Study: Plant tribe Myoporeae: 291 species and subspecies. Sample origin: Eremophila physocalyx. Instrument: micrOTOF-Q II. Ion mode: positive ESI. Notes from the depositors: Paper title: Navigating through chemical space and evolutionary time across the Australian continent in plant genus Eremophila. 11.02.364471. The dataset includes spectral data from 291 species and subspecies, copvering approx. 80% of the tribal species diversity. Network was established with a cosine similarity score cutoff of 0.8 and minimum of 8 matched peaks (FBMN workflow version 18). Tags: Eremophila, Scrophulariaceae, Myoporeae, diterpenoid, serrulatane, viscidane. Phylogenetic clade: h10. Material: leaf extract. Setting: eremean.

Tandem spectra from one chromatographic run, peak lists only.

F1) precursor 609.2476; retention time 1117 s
#Product m/z;abundance [%]
592.287;100

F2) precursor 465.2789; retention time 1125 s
#Product m/z;abundance [%]
95.081;8
105.068;6
107.087;10
123.115;6
125.060;7
133.104;7
135.126;10
145.101;6
151.125;6
165.090;10
185.134;7
187.149;8
197.132;10
215.148;13
233.154;100
234.157;7
273.187;8
299.209;9

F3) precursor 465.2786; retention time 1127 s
#Product m/z;abundance [%]
67.049;8
95.083;13
107.083;7
109.101;10
119.089;9
133.104;10
135.115;7
165.091;8
173.130;11
187.143;14
197.131;8
215.141;13
233.156;100
234.157;16
255.173;8
273.182;8
299.204;10
409.313;7

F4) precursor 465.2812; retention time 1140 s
#Product m/z;abundance [%]
105.070;15
107.085;17
109.101;14
111.043;15
133.098;24
145.101;16
159.117;10
171.129;13
173.130;13
179.102;10
215.141;10
225.149;10
227.178;10
233.153;100
234.154;18
263.178;10
287.210;19
299.201;16

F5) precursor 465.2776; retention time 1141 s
#Product m/z;abundance [%]
81.070;14
111.043;13
119.086;15
121.095;12
133.100;25
147.114;14
159.120;16
173.108;9
177.092;11
183.111;11
187.156;12
215.141;12
217.117;9
233.153;100
234.156;14
287.207;16
299.204;10
447.291;11

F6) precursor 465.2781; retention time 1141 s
#Product m/z;abundance [%]
95.086;14
105.069;10
107.084;17
133.099;17
137.058;11
145.099;11
159.114;15
173.136;10
179.106;12
187.143;11
193.124;11
215.135;12
233.153;100
234.153;13
259.170;10
273.189;15
287.199;21
299.203;21

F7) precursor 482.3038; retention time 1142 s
#Product m/z;abundance [%]
95.082;9
107.047;8
107.086;9
121.100;9
133.098;11
135.115;14
187.146;9
215.134;9
233.152;100
234.157;13
269.192;8
273.176;12
287.198;16
299.200;18
363.225;9
409.229;11
419.287;10
447.292;8

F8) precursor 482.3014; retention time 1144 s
#Product m/z;abundance [%]
81.067;8
107.085;7
109.102;9
121.099;6
133.098;7
145.098;8
159.078;6
159.108;7
160.122;7
179.112;7
213.138;6
215.137;7
233.155;100
234.157;12
273.185;9
287.199;6
299.197;13
465.308;13

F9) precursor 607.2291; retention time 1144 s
#Product m/z;abundance [%]
101.066;64
187.104;100
373.152;67
447.202;66
547.257;74
586.490;71

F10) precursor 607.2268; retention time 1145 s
#Product m/z;abundance [%]
233.141;55
326.202;48
547.243;100
579.278;57
580.285;59
581.316;52
603.469;50

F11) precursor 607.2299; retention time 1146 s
#Product m/z;abundance [%]
144.099;49
519.233;56
547.230;100
579.257;58

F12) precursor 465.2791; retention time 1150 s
#Product m/z;abundance [%]
95.085;9
105.070;8
107.085;11
119.088;13
121.102;9
133.104;12
145.101;13
147.120;9
151.078;8
159.117;8
193.127;8
199.139;8
215.140;10
233.153;100
234.153;12
245.160;9
273.193;14
299.192;13
